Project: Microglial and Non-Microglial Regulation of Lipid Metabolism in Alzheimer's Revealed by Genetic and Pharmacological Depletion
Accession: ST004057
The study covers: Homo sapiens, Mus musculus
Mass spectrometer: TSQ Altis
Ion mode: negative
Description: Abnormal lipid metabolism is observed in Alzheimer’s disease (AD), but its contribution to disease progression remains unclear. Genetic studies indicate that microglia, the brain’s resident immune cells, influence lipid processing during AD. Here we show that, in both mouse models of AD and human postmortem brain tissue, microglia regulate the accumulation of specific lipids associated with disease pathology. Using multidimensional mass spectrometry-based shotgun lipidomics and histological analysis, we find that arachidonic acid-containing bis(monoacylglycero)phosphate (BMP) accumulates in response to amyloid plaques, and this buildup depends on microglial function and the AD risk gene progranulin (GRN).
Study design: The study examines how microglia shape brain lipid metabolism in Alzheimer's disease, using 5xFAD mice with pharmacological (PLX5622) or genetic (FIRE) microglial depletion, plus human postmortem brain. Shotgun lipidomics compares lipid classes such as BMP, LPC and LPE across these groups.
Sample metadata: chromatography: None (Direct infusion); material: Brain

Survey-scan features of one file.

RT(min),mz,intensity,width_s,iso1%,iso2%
0.87,785.8,6.2e4,8,-,-
0.87,874.0,5.4e4,8,-,-
0.87,968.2,4.8e4,22,-,-
0.87,979.6,3.7e4,8,-,-
0.88,631.8,4.8e4,6,-,-
0.90,659.0,8.0e4,6,-,-
0.90,968.6,6.5e4,7,-,-
0.90,624.2,4.6e4,11,-,-
0.90,928.2,4.5e4,5,-,-
0.91,737.2,7.6e4,15,-,-
0.91,656.3,3.8e4,10,-,-
0.91,637.8,3.5e4,6,-,-
0.92,665.4,6.9e4,11,-,-
0.94,843.3,7.9e4,8,-,-
0.94,919.3,7.3e4,14,-,-
0.94,828.8,6.5e4,4,-,-
0.95,696.4,6.1e4,18,-,-
